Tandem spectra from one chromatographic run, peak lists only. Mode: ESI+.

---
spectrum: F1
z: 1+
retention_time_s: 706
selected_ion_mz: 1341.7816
mass_to_charge: [410.141, 412.157, 412.281, 413.163, 426.135, 428.154, 430.169, 442.202, 453.185, 465.130, 466.205, 483.207, 484.214, 485.218, 501.218, 502.225, 503.227, 525.243, 526.245, 679.304, 697.311, 698.316, 769.392, 770.386, 823.427, 824.435, 841.444, 842.446, 869.481, 870.476, 894.485, 895.489, 896.481, 912.493, 913.495, 914.490]
h: [0.078, 0.531, 0.070, 0.169, 0.040, 0.086, 0.220, 0.041, 0.078, 0.102, 0.065, 0.152, 0.532, 0.235, 0.295, 0.403, 0.105, 0.250, 0.103, 0.041, 0.190, 0.074, 0.119, 0.077, 0.111, 0.093, 0.406, 0.249, 0.171, 0.107, 0.226, 0.144, 0.039, 1.000, 0.771, 0.175]

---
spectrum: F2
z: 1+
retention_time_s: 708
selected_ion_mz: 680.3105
mass_to_charge: [60.045, 270.042, 288.053, 311.045, 336.076, 364.072, 391.058, 392.065, 406.083, 412.157, 413.158, 421.143, 438.145, 439.205, 440.188, 442.203, 447.122, 448.127, 463.155, 465.132, 466.136, 483.207, 484.213, 485.223, 495.267, 512.208, 607.247, 607.390, 609.261, 610.265, 637.294, 638.297, 662.303, 662.604, 663.451, 680.310]
h: [0.089, 0.100, 0.073, 0.057, 0.095, 0.190, 0.061, 0.055, 0.059, 0.379, 0.056, 0.110, 0.375, 0.064, 0.114, 0.080, 0.070, 0.163, 0.059, 1.000, 0.154, 0.086, 0.080, 0.092, 0.104, 0.052, 0.068, 0.070, 0.898, 0.195, 0.257, 0.076, 0.130, 0.095, 0.064, 0.485]

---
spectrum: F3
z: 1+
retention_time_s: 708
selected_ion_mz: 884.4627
mass_to_charge: [147.118, 382.112, 384.126, 398.143, 400.208, 412.158, 413.163, 418.219, 454.254, 456.179, 470.197, 471.204, 472.264, 473.271, 474.199, 484.214, 485.221, 487.204, 488.210, 497.211, 502.225, 511.229, 525.247, 579.305, 580.307, 593.324, 669.285, 739.429, 740.429, 741.361, 811.485, 812.486, 813.406, 814.427, 841.451, 865.526]
h: [0.098, 0.121, 0.193, 0.258, 0.146, 0.270, 0.115, 0.184, 0.227, 0.194, 0.318, 0.103, 1.000, 0.325, 0.117, 0.296, 0.102, 0.095, 0.232, 0.114, 0.130, 0.137, 0.121, 0.268, 0.139, 0.110, 0.142, 0.231, 0.119, 0.147, 0.478, 0.434, 0.625, 0.132, 0.173, 0.109]

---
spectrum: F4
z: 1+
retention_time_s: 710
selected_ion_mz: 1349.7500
mass_to_charge: [236.089, 380.220, 398.141, 412.158, 412.285, 430.168, 440.189, 453.186, 465.130, 470.201, 483.208, 484.215, 485.220, 488.209, 501.220, 502.225, 511.229, 525.241, 609.296, 683.292, 697.312, 755.367, 769.388, 809.419, 823.438, 827.429, 841.445, 869.479, 898.476, 912.493, 913.496, 919.459, 920.461, 921.467, 935.479, 1349.753]
h: [0.049, 0.045, 0.037, 0.098, 0.021, 0.028, 0.028, 0.023, 0.025, 0.037, 0.044, 0.155, 0.029, 0.026, 0.038, 0.108, 0.023, 0.086, 0.020, 0.028, 0.031, 0.047, 0.042, 0.021, 0.022, 0.078, 0.086, 0.027, 0.058, 0.092, 0.022, 0.023, 0.151, 0.088, 0.040, 1.000]

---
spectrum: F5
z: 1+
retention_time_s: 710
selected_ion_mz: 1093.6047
mass_to_charge: [364.072, 410.144, 412.157, 421.143, 438.142, 440.190, 448.128, 465.132, 466.204, 467.213, 468.221, 469.230, 483.208, 484.215, 485.224, 499.203, 525.244, 596.255, 607.246, 609.260, 610.262, 633.259, 637.291, 650.324, 652.317, 662.301, 663.306, 664.317, 680.311, 681.313, 823.433, 825.449, 878.488, 879.492, 896.498, 897.501]
h: [0.219, 0.139, 0.479, 0.126, 0.489, 0.163, 0.352, 0.890, 0.151, 0.448, 0.239, 0.127, 0.311, 0.302, 0.144, 0.291, 0.130, 0.182, 0.364, 0.740, 0.130, 0.125, 0.301, 0.145, 0.136, 0.424, 0.151, 0.395, 0.869, 0.198, 0.212, 0.217, 1.000, 0.286, 0.921, 0.259]

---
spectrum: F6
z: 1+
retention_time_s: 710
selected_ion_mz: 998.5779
mass_to_charge: [410.140, 412.157, 412.282, 413.161, 428.152, 430.167, 431.173, 440.189, 453.184, 465.133, 466.203, 483.206, 484.214, 485.219, 501.218, 502.225, 503.225, 525.241, 526.246, 596.255, 607.242, 609.295, 679.304, 697.316, 698.317, 769.386, 770.384, 841.444, 842.444, 869.477, 870.480, 894.484, 912.494, 913.496, 914.500]
h: [0.082, 0.330, 0.068, 0.069, 0.057, 0.115, 0.030, 0.061, 0.059, 0.058, 0.031, 0.062, 0.412, 0.087, 0.224, 0.334, 0.060, 0.195, 0.066, 0.037, 0.059, 0.039, 0.033, 0.122, 0.044, 0.116, 0.048, 0.441, 0.158, 0.119, 0.044, 0.093, 1.000, 0.413, 0.060]

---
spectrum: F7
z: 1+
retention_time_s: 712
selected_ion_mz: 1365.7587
mass_to_charge: [163.024, 236.090, 380.219, 410.140, 412.157, 413.160, 428.153, 430.168, 440.191, 453.186, 465.132, 482.198, 483.206, 484.214, 485.220, 501.218, 502.224, 503.229, 524.206, 525.241, 526.249, 697.312, 698.317, 769.387, 770.389, 841.440, 842.445, 843.444, 870.471, 912.499, 913.496, 914.495, 935.478, 936.473, 937.465, 1365.756]
h: [0.035, 0.073, 0.061, 0.041, 0.182, 0.064, 0.030, 0.058, 0.033, 0.027, 0.049, 0.027, 0.038, 0.221, 0.108, 0.057, 0.157, 0.059, 0.030, 0.107, 0.043, 0.053, 0.034, 0.053, 0.053, 0.057, 0.085, 0.035, 0.027, 0.058, 0.079, 0.033, 0.052, 0.074, 0.064, 1.000]

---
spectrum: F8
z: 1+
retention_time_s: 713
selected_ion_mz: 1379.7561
mass_to_charge: [236.089, 380.219, 410.141, 412.157, 428.152, 430.168, 434.266, 465.132, 483.208, 484.214, 485.221, 501.219, 502.225, 503.230, 524.206, 525.244, 609.299, 697.312, 769.389, 770.387, 839.424, 841.441, 842.446, 863.425, 869.474, 891.454, 912.493, 913.495, 934.476, 935.482, 936.484, 950.468, 951.479, 952.485, 1361.754, 1379.761]
h: [0.088, 0.094, 0.030, 0.134, 0.026, 0.053, 0.037, 0.038, 0.036, 0.138, 0.043, 0.056, 0.114, 0.031, 0.047, 0.074, 0.035, 0.049, 0.044, 0.028, 0.035, 0.058, 0.047, 0.033, 0.026, 0.029, 0.053, 0.039, 0.047, 0.130, 0.043, 0.108, 0.066, 0.085, 0.039, 1.000]

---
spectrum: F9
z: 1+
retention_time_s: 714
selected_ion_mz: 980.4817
mass_to_charge: [236.089, 408.126, 410.141, 412.157, 412.282, 413.161, 426.135, 428.150, 430.168, 440.188, 453.184, 465.132, 483.207, 484.214, 485.221, 501.217, 502.225, 503.229, 525.242, 526.243, 596.256, 607.246, 609.300, 679.302, 697.313, 769.385, 770.389, 823.433, 841.443, 842.447, 869.475, 894.483, 912.494, 913.497, 934.476, 980.479]
h: [0.043, 0.037, 0.102, 0.453, 0.067, 0.059, 0.039, 0.053, 0.149, 0.077, 0.055, 0.095, 0.085, 0.537, 0.084, 0.192, 0.328, 0.044, 0.230, 0.041, 0.044, 0.067, 0.058, 0.041, 0.144, 0.128, 0.036, 0.047, 0.394, 0.093, 0.132, 0.074, 1.000, 0.241, 0.067, 0.237]

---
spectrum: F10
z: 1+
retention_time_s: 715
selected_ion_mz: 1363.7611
mass_to_charge: [163.025, 236.090, 380.220, 410.141, 412.157, 412.283, 413.161, 430.169, 434.269, 440.187, 453.185, 465.132, 483.210, 484.215, 485.219, 501.218, 502.225, 525.242, 596.255, 607.246, 609.303, 679.299, 697.315, 698.322, 769.387, 797.421, 823.429, 841.443, 842.443, 869.477, 912.494, 913.499, 921.470, 934.468, 935.477, 1363.765]
h: [0.029, 0.060, 0.043, 0.041, 0.209, 0.043, 0.026, 0.071, 0.023, 0.034, 0.029, 0.044, 0.029, 0.226, 0.041, 0.075, 0.178, 0.132, 0.026, 0.043, 0.031, 0.028, 0.102, 0.018, 0.101, 0.030, 0.042, 0.161, 0.028, 0.079, 0.146, 0.037, 0.023, 0.055, 0.080, 1.000]

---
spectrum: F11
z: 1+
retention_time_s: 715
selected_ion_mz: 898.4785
mass_to_charge: [270.042, 396.125, 398.141, 399.145, 410.142, 412.158, 413.162, 416.152, 430.172, 440.189, 451.116, 453.187, 465.132, 469.188, 470.199, 471.204, 483.208, 484.214, 485.220, 487.202, 488.209, 501.218, 502.225, 511.226, 525.241, 593.231, 595.284, 683.297, 755.369, 809.417, 827.429, 828.432, 855.459, 856.464, 880.473, 898.478]
h: [0.097, 0.208, 0.664, 0.102, 0.167, 0.676, 0.145, 0.207, 0.158, 0.133, 0.184, 0.104, 0.127, 0.121, 0.648, 0.148, 0.115, 0.707, 0.183, 0.270, 0.442, 0.233, 0.467, 0.233, 0.260, 0.119, 0.118, 0.273, 0.248, 0.115, 0.979, 0.289, 0.351, 0.101, 0.104, 1.000]

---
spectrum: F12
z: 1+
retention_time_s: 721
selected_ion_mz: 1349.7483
mass_to_charge: [236.089, 380.219, 398.140, 412.157, 430.169, 434.266, 440.189, 465.133, 470.199, 483.209, 484.214, 485.221, 488.208, 501.218, 502.225, 525.242, 683.296, 697.308, 755.369, 769.383, 809.414, 827.431, 841.440, 855.460, 869.472, 898.479, 912.494, 913.496, 919.457, 920.459, 921.464, 933.485, 934.476, 935.480, 936.472, 1349.753]
h: [0.048, 0.039, 0.032, 0.088, 0.031, 0.021, 0.026, 0.020, 0.028, 0.036, 0.122, 0.022, 0.021, 0.032, 0.086, 0.065, 0.023, 0.028, 0.035, 0.031, 0.019, 0.055, 0.059, 0.024, 0.031, 0.064, 0.089, 0.025, 0.033, 0.131, 0.069, 0.022, 0.097, 0.061, 0.031, 1.000]

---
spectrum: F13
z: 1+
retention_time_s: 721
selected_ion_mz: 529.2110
mass_to_charge: [185.133, 214.172, 270.040, 274.065, 288.050, 289.025, 293.058, 300.082, 303.068, 341.092, 344.092, 394.151, 410.142, 412.158, 413.157, 415.150, 417.161, 426.140, 427.144, 430.168, 440.193, 443.139, 444.146, 453.182, 455.215, 458.162, 459.167, 471.170, 482.199, 483.207, 486.195, 497.184, 499.190, 513.184, 515.195, 529.213]
h: [0.051, 0.088, 0.131, 0.058, 0.064, 0.050, 0.050, 0.052, 0.064, 0.429, 0.049, 0.060, 0.069, 1.000, 0.074, 0.063, 0.062, 0.246, 0.057, 0.143, 0.117, 0.151, 0.084, 0.232, 0.146, 0.814, 0.062, 0.188, 0.164, 0.398, 0.070, 0.070, 0.080, 0.088, 0.146, 0.526]

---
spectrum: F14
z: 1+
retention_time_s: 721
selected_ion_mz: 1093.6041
mass_to_charge: [81.070, 95.086, 309.279, 310.282, 412.157, 438.143, 448.127, 465.132, 467.212, 483.208, 484.215, 499.202, 596.252, 607.246, 609.260, 662.301, 664.317, 680.310, 825.448, 878.488, 879.490, 895.732, 896.499, 897.501]
h: [0.037, 0.042, 1.000, 0.173, 0.068, 0.068, 0.038, 0.105, 0.055, 0.033, 0.045, 0.045, 0.030, 0.054, 0.084, 0.052, 0.043, 0.095, 0.032, 0.125, 0.033, 0.037, 0.124, 0.042]

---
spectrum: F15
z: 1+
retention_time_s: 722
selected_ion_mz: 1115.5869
mass_to_charge: [163.024, 236.089, 309.279, 410.143, 412.157, 430.170, 440.189, 442.205, 453.184, 465.132, 468.221, 483.203, 484.215, 485.223, 499.202, 501.220, 502.224, 525.239, 596.254, 607.245, 609.299, 637.292, 650.324, 652.319, 680.309, 703.300, 733.351, 825.450, 826.455, 839.426, 853.477, 878.484, 896.499, 897.503, 912.495, 1115.584]
h: [0.140, 0.151, 0.093, 0.096, 0.487, 0.100, 0.131, 0.089, 0.087, 0.247, 0.118, 0.152, 0.318, 0.152, 0.115, 0.092, 0.231, 0.186, 0.226, 0.142, 0.497, 0.117, 0.196, 0.116, 0.089, 0.119, 0.087, 0.608, 0.140, 0.145, 0.147, 0.146, 1.000, 0.239, 0.101, 0.854]

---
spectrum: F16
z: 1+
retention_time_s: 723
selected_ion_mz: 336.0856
mass_to_charge: [69.070, 80.948, 81.070, 90.977, 95.086, 158.964, 169.975, 187.985, 197.970, 200.863, 211.001, 215.980, 226.951, 229.960, 230.963, 233.991, 238.996, 254.032, 257.007, 280.023, 290.054, 295.059, 296.060, 313.069, 314.073, 336.085]
h: [0.047, 0.045, 0.049, 0.450, 0.040, 0.222, 0.039, 0.091, 0.034, 0.089, 0.098, 0.047, 0.109, 1.000, 0.040, 0.143, 0.353, 0.042, 0.121, 0.116, 0.071, 0.294, 0.035, 0.572, 0.062, 0.631]

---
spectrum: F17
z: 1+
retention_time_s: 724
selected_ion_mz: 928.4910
mass_to_charge: [198.974, 226.951, 229.069, 273.059, 408.124, 410.142, 412.157, 413.163, 428.151, 430.168, 437.205, 440.191, 461.206, 465.134, 474.259, 475.263, 476.266, 482.199, 483.207, 484.215, 500.211, 501.219, 502.224, 517.215, 525.241, 596.255, 609.300, 623.237, 767.368, 791.479, 792.485, 793.495, 839.428, 857.439, 910.485, 928.488]
h: [0.654, 0.086, 0.102, 0.100, 0.089, 0.172, 0.447, 0.083, 0.141, 0.172, 0.141, 0.108, 0.094, 0.124, 0.579, 1.000, 0.655, 0.120, 0.094, 0.326, 0.108, 0.219, 0.210, 0.093, 0.161, 0.115, 0.094, 0.090, 0.126, 0.190, 0.177, 0.461, 0.260, 0.107, 0.122, 0.400]

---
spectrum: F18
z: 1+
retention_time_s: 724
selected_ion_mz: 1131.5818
mass_to_charge: [236.089, 410.141, 412.157, 412.282, 413.161, 428.151, 430.168, 440.189, 453.184, 465.132, 483.208, 484.215, 485.220, 501.218, 502.225, 503.230, 525.241, 596.255, 607.246, 609.269, 679.302, 680.310, 697.314, 769.386, 797.417, 823.433, 841.443, 842.447, 848.432, 869.474, 870.480, 894.486, 912.494, 913.497, 934.476, 1131.567]
h: [0.052, 0.093, 0.528, 0.087, 0.064, 0.050, 0.173, 0.093, 0.081, 0.172, 0.093, 0.567, 0.106, 0.199, 0.367, 0.054, 0.260, 0.052, 0.087, 0.107, 0.061, 0.069, 0.169, 0.170, 0.053, 0.069, 0.445, 0.119, 0.051, 0.148, 0.049, 0.078, 1.000, 0.267, 0.054, 0.683]

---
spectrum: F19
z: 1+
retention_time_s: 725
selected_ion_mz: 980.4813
mass_to_charge: [236.089, 408.125, 410.141, 412.157, 412.282, 413.161, 428.151, 430.168, 440.189, 442.204, 453.184, 465.132, 483.207, 484.214, 485.220, 501.218, 502.225, 503.229, 525.242, 596.255, 607.245, 609.299, 679.302, 697.313, 769.386, 770.390, 797.419, 823.434, 841.443, 842.446, 869.475, 894.482, 912.494, 913.497, 934.478, 980.481]
h: [0.040, 0.054, 0.112, 0.496, 0.080, 0.068, 0.056, 0.173, 0.081, 0.040, 0.053, 0.091, 0.087, 0.568, 0.096, 0.223, 0.409, 0.056, 0.200, 0.046, 0.079, 0.062, 0.060, 0.145, 0.137, 0.039, 0.049, 0.056, 0.413, 0.116, 0.132, 0.077, 1.000, 0.281, 0.063, 0.232]

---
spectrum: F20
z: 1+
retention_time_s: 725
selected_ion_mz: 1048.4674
mass_to_charge: [410.142, 412.157, 412.282, 413.160, 430.168, 440.189, 453.183, 465.132, 474.259, 483.207, 484.214, 485.223, 501.218, 502.225, 503.229, 525.242, 596.252, 607.245, 609.300, 679.303, 697.312, 769.387, 770.391, 797.419, 823.434, 841.443, 842.448, 869.476, 870.476, 894.481, 912.494, 913.498, 934.480, 935.471, 980.481, 981.484]
h: [0.064, 0.374, 0.060, 0.048, 0.131, 0.061, 0.048, 0.073, 0.109, 0.054, 0.417, 0.079, 0.157, 0.315, 0.042, 0.188, 0.034, 0.069, 0.052, 0.047, 0.159, 0.131, 0.040, 0.040, 0.057, 0.349, 0.101, 0.115, 0.034, 0.060, 1.000, 0.288, 0.069, 0.034, 0.553, 0.176]

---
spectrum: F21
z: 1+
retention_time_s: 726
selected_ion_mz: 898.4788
mass_to_charge: [396.125, 398.141, 399.146, 410.143, 412.158, 412.281, 413.163, 416.152, 430.170, 440.189, 451.114, 453.187, 465.132, 469.191, 470.199, 471.205, 483.208, 484.215, 485.221, 487.202, 488.209, 501.219, 502.225, 511.226, 525.241, 593.229, 595.285, 683.297, 755.370, 809.417, 827.429, 828.432, 855.459, 856.463, 880.467, 898.478]
h: [0.176, 0.645, 0.111, 0.143, 0.594, 0.093, 0.102, 0.212, 0.185, 0.122, 0.159, 0.090, 0.102, 0.094, 0.688, 0.124, 0.114, 0.625, 0.149, 0.282, 0.450, 0.222, 0.460, 0.274, 0.287, 0.130, 0.131, 0.336, 0.260, 0.132, 0.959, 0.293, 0.328, 0.122, 0.117, 1.000]

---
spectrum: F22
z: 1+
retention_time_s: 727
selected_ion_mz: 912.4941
mass_to_charge: [254.047, 270.042, 288.053, 408.125, 410.141, 412.157, 412.281, 413.161, 428.151, 430.168, 440.189, 453.184, 465.132, 466.203, 482.199, 483.207, 484.214, 485.220, 501.217, 502.225, 503.229, 525.241, 596.254, 607.246, 609.300, 679.302, 697.314, 769.386, 770.388, 823.434, 841.443, 842.446, 869.475, 870.479, 894.482, 912.494]
h: [0.066, 0.102, 0.096, 0.105, 0.226, 0.876, 0.126, 0.149, 0.092, 0.299, 0.154, 0.073, 0.151, 0.068, 0.074, 0.166, 1.000, 0.197, 0.441, 0.743, 0.113, 0.216, 0.083, 0.113, 0.112, 0.157, 0.192, 0.169, 0.067, 0.074, 0.684, 0.249, 0.238, 0.094, 0.076, 0.833]

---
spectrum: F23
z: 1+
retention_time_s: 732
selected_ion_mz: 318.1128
mass_to_charge: [229.076, 236.057, 244.859, 254.069, 254.844, 271.858, 272.081, 272.855, 273.084, 277.086, 277.860, 290.091, 295.097, 295.870, 296.100, 313.107, 318.112]
h: [0.037, 0.040, 0.059, 0.125, 0.071, 0.057, 1.000, 0.170, 0.068, 0.074, 0.034, 0.302, 0.417, 0.067, 0.034, 0.053, 0.116]

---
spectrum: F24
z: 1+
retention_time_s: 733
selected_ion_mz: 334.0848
mass_to_charge: [158.974, 176.985, 252.031, 257.080, 270.043, 271.045, 287.056, 288.053, 289.057, 293.058, 294.062, 311.069, 334.085]
h: [0.078, 0.039, 0.068, 0.032, 0.553, 0.047, 0.036, 0.604, 0.056, 1.000, 0.089, 0.253, 0.456]

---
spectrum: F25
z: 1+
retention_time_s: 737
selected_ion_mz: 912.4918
mass_to_charge: [270.043, 288.054, 408.126, 410.141, 412.157, 412.283, 413.160, 426.136, 428.151, 430.169, 440.188, 442.204, 453.183, 465.131, 483.209, 484.215, 485.219, 501.219, 502.224, 503.226, 525.243, 526.245, 581.263, 596.255, 607.246, 609.294, 697.314, 769.384, 770.388, 823.442, 841.445, 842.442, 869.474, 870.472, 894.480, 912.495]
h: [0.089, 0.101, 0.108, 0.179, 0.809, 0.101, 0.106, 0.095, 0.055, 0.278, 0.143, 0.052, 0.097, 0.236, 0.176, 1.000, 0.192, 0.362, 0.672, 0.053, 0.275, 0.050, 0.043, 0.045, 0.054, 0.100, 0.264, 0.195, 0.045, 0.101, 0.730, 0.232, 0.225, 0.054, 0.082, 0.832]

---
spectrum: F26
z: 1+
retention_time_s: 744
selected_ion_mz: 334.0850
mass_to_charge: [158.974, 176.985, 252.031, 270.042, 271.046, 288.053, 289.057, 293.058, 294.063, 311.069, 334.085]
h: [0.082, 0.042, 0.070, 0.593, 0.041, 0.667, 0.050, 1.000, 0.089, 0.262, 0.247]

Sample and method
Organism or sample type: Alternaria
MS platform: Q Exactive
Preparation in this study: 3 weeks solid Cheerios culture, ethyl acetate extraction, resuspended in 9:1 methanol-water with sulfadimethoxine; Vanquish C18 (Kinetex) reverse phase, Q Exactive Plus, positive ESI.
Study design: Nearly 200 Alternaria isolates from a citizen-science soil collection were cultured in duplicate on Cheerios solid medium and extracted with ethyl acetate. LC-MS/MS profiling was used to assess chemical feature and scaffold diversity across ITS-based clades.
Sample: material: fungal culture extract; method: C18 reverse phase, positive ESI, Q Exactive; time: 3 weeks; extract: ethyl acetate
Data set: Chemical and Genetic Fungal Diversity
Tags: LCMS, ALTERNARIA
